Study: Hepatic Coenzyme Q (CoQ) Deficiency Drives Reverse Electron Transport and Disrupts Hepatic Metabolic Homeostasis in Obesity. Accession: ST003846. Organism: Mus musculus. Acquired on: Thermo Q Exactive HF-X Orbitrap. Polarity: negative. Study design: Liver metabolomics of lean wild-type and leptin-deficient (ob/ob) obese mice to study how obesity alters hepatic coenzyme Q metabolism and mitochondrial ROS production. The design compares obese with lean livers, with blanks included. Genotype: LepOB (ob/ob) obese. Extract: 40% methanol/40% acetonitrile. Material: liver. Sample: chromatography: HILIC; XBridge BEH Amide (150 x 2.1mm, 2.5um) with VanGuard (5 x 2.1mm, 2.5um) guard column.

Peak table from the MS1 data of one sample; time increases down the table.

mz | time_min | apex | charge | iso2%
296.928 | 2.26 | 7.6e4 | - | -
165.056 | 2.26 | 6.5e4 | - | -
165.006 | 2.26 | 3.4e4 | - | -
280.957 | 2.26 | 2.4e4 | - | -
178.051 | 2.26 | 2.4e4 | - | -
252.970 | 2.26 | 2.2e4 | - | -
188.035 | 2.26 | 2.1e4 | - | -
251.839 | 2.26 | 2.0e4 | - | -
154.026 | 2.26 | 1.9e4 | - | -
180.814 | 2.26 | 1.6e4 | - | -
76.970 | 2.28 | 1.4e5 | - | -
604.144 | 2.28 | 6.7e4 | - | -
494.120 | 2.28 | 4.2e4 | - | -
294.047 | 2.28 | 3.2e4 | - | -
236.879 | 2.28 | 2.8e4 | - | -
96.976 | 2.28 | 2.8e4 | - | -
134.894 | 2.28 | 2.7e4 | - | -
165.019 | 2.28 | 2.3e4 | - | -
145.051 | 2.28 | 1.9e4 | - | -
212.835 | 2.28 | 1.8e4 | - | -
268.851 | 2.28 | 1.5e4 | - | -
496.100 | 2.28 | 1.4e4 | - | -
270.850 | 2.28 | 1.2e4 | - | -
147.030 | 2.31 | 1.4e5 | 1 | 9
180.924 | 2.31 | 1.3e5 | - | -
85.030 | 2.31 | 1.3e5 | - | -
276.036 | 2.31 | 1.0e5 | 1 | -
191.020 | 2.31 | 9.5e4 | - | -
381.009 | 2.31 | 8.2e4 | - | -
87.009 | 2.31 | 7.1e4 | - | -
176.984 | 2.31 | 6.3e4 | - | -
182.922 | 2.31 | 4.3e4 | - | -
181.917 | 2.31 | 3.7e4 | - | -
221.031 | 2.31 | 3.3e4 | - | -
115.004 | 2.31 | 3.2e4 | - | -
240.964 | 2.31 | 3.2e4 | - | -
275.052 | 2.31 | 2.7e4 | - | -
238.878 | 2.31 | 2.4e4 | - | -
84.009 | 2.31 | 2.4e4 | - | -
201.855 | 2.31 | 2.1e4 | - | -
122.976 | 2.31 | 2.0e4 | - | -
387.026 | 2.31 | 1.9e4 | - | -
381.079 | 2.31 | 1.8e4 | - | -
118.015 | 2.31 | 1.7e4 | - | -
130.088 | 2.31 | 1.7e4 | - | -
336.776 | 2.31 | 1.6e4 | - | -
410.988 | 2.31 | 1.6e4 | - | -
414.985 | 2.31 | 1.6e4 | - | -
203.854 | 2.31 | 1.6e4 | - | -
135.971 | 2.31 | 1.5e4 | - | -
184.919 | 2.31 | 1.5e4 | - | -
258.987 | 2.31 | 1.4e4 | - | -
176.844 | 2.31 | 1.2e4 | - | -
236.005 | 2.33 | 1.4e5 | 1 | -
181.010 | 2.33 | 9.2e4 | - | -
246.981 | 2.33 | 7.8e4 | - | -
364.052 | 2.33 | 7.3e4 | - | -
83.014 | 2.33 | 6.7e4 | - | -
258.026 | 2.33 | 6.7e4 | - | -
204.971 | 2.33 | 5.9e4 | - | -
253.031 | 2.33 | 5.3e4 | - | -
365.036 | 2.33 | 5.1e4 | - | -
322.968 | 2.33 | 4.0e4 | - | -
286.974 | 2.33 | 3.6e4 | - | -
421.002 | 2.33 | 3.2e4 | - | -
140.987 | 2.33 | 3.1e4 | - | -
404.971 | 2.33 | 3.1e4 | - | -
140.925 | 2.33 | 3.0e4 | - | -
270.943 | 2.33 | 2.8e4 | - | -
345.016 | 2.33 | 2.7e4 | - | -
175.025 | 2.33 | 2.3e4 | - | -
130.015 | 2.33 | 2.3e4 | - | -
188.940 | 2.33 | 2.3e4 | - | -
383.047 | 2.33 | 2.2e4 | - | -
132.841 | 2.33 | 2.2e4 | - | -
134.838 | 2.33 | 2.2e4 | - | -
132.784 | 2.33 | 2.1e4 | - | -
134.780 | 2.33 | 2.1e4 | - | -
175.996 | 2.33 | 2.0e4 | - | -
250.064 | 2.33 | 1.9e4 | - | -
255.012 | 2.33 | 1.9e4 | - | -
352.946 | 2.33 | 1.9e4 | - | -
216.946 | 2.33 | 1.6e4 | - | -
217.062 | 2.33 | 1.6e4 | - | -
382.063 | 2.33 | 1.5e4 | - | -
272.039 | 2.33 | 1.5e4 | - | -
304.918 | 2.33 | 1.3e4 | - | -
216.828 | 2.33 | 1.3e4 | - | -
158.082 | 2.35 | 5.7e4 | - | -
141.108 | 2.35 | 2.4e4 | - | -
291.945 | 2.35 | 2.2e4 | - | -
250.057 | 2.35 | 1.6e4 | - | -
337.016 | 2.35 | 1.4e4 | - | -
270.908 | 2.35 | 1.4e4 | - | -
128.036 | 2.35 | 1.3e4 | - | -
236.759 | 2.38 | 8.8e4 | - | -
338.999 | 2.38 | 5.8e4 | - | -
177.041 | 2.38 | 3.6e4 | - | -
486.974 | 2.38 | 1.9e4 | - | -
194.991 | 2.38 | 1.8e4 | - | -
228.932 | 2.38 | 1.8e4 | - | -
100.986 | 2.38 | 1.6e4 | - | -
238.757 | 2.38 | 1.5e4 | - | -
444.963 | 2.38 | 1.5e4 | - | -
168.912 | 2.38 | 1.5e4 | - | -
127.004 | 2.38 | 1.3e4 | - | -
428.932 | 2.38 | 1.3e4 | - | -
178.944 | 2.40 | 5.8e4 | - | -
132.982 | 2.40 | 4.9e4 | - | -
141.048 | 2.40 | 3.2e4 | - | -
263.013 | 2.40 | 3.2e4 | - | -
127.948 | 2.40 | 3.1e4 | - | -
373.078 | 2.40 | 2.4e4 | - | -
180.943 | 2.40 | 2.0e4 | - | -
368.977 | 2.40 | 1.7e4 | - | -
355.067 | 2.40 | 1.5e4 | - | -
310.935 | 2.40 | 1.5e4 | - | -
164.929 | 2.40 | 1.4e4 | - | -
499.307 | 2.40 | 1.3e4 | - | -
181.051 | 2.42 | 1.5e5 | 1 | -
236.049 | 2.42 | 8.1e4 | - | -
188.093 | 2.42 | 1.7e4 | - | -
238.046 | 2.44 | 2.8e4 | - | -
245.007 | 2.46 | 1.6e4 | - | -
360.239 | 2.46 | 1.5e4 | - | -
134.923 | 2.46 | 1.3e4 | - | -
118.970 | 2.49 | 7.1e4 | - | -
227.016 | 2.49 | 6.1e4 | - | -
124.988 | 2.49 | 4.8e4 | - | -
134.837 | 2.49 | 4.0e4 | - | -
159.870 | 2.49 | 3.6e4 | - | -
140.986 | 2.49 | 3.1e4 | - | -
141.079 | 2.49 | 1.4e4 | - | -
137.024 | 2.49 | 1.4e4 | - | -
180.926 | 2.49 | 1.2e4 | - | -
96.922 | 2.51 | 8.2e4 | - | -
157.872 | 2.51 | 7.6e4 | - | -
428.112 | 2.51 | 5.8e4 | 1 | 34
232.951 | 2.51 | 2.3e4 | - | -
222.937 | 2.51 | 1.9e4 | - | -
214.833 | 2.51 | 1.9e4 | - | -
356.965 | 2.51 | 1.8e4 | - | -
74.962 | 2.51 | 1.8e4 | - | -
198.893 | 2.51 | 1.5e4 | - | -
298.923 | 2.51 | 1.3e4 | - | -
144.002 | 2.53 | 1.2e5 | - | -
274.962 | 2.53 | 4.5e4 | - | -
146.028 | 2.53 | 2.4e4 | - | -
152.945 | 2.53 | 1.8e4 | - | -
332.921 | 2.53 | 1.3e4 | - | -
250.835 | 2.55 | 2.7e4 | - | -
141.048 | 2.55 | 2.7e4 | - | -
248.838 | 2.55 | 1.8e4 | - | -
250.917 | 2.55 | 1.7e4 | - | -
208.907 | 2.55 | 1.6e4 | - | -
276.959 | 2.55 | 1.5e4 | - | -
378.242 | 2.55 | 1.4e4 | - | -
217.063 | 2.55 | 1.3e4 | - | -
398.101 | 2.57 | 1.1e5 | 1 | 35
150.948 | 2.57 | 5.6e4 | - | -
132.840 | 2.57 | 3.6e4 | - | -
266.090 | 2.57 | 3.1e4 | - | -
140.987 | 2.57 | 3.1e4 | - | -
467.302 | 2.57 | 2.5e4 | - | -
131.035 | 2.57 | 1.7e4 | - | -
310.873 | 2.57 | 1.4e4 | - | -
308.793 | 2.57 | 1.3e4 | - | -
326.111 | 2.60 | 1.4e5 | 1 | -
197.808 | 2.60 | 1.3e5 | - | -
242.997 | 2.60 | 4.3e4 | - | -
268.863 | 2.60 | 1.5e4 | - | -
266.865 | 2.60 | 1.5e4 | - | -
252.914 | 2.60 | 1.3e4 | - | -
199.805 | 2.62 | 6.1e4 | - | -
224.804 | 2.62 | 3.5e4 | - | -
111.020 | 2.62 | 2.1e4 | - | -
308.876 | 2.62 | 1.7e4 | - | -
126.904 | 2.64 | 1.2e5 | - | -
195.811 | 2.64 | 1.0e5 | - | -
128.901 | 2.64 | 7.3e4 | - | -
244.818 | 2.64 | 2.6e4 | - | -
184.862 | 2.64 | 2.6e4 | - | -
286.829 | 2.64 | 2.2e4 | - | -
175.826 | 2.64 | 2.2e4 | - | -
242.821 | 2.64 | 2.2e4 | - | -
186.859 | 2.64 | 2.1e4 | - | -
228.870 | 2.64 | 2.1e4 | - | -
284.832 | 2.64 | 1.8e4 | - | -
246.815 | 2.64 | 1.6e4 | - | -
132.954 | 2.64 | 1.5e4 | - | -
164.838 | 2.66 | 8.8e4 | - | -
98.967 | 2.66 | 8.4e4 | - | -
132.900 | 2.66 | 6.5e4 | - | -
153.869 | 2.66 | 4.7e4 | - | -
132.840 | 2.66 | 4.1e4 | - | -
328.757 | 2.66 | 3.7e4 | - | -
155.866 | 2.66 | 3.2e4 | - | -
211.986 | 2.66 | 3.1e4 | - | -
324.763 | 2.66 | 2.0e4 | - | -
152.937 | 2.66 | 1.9e4 | - | -
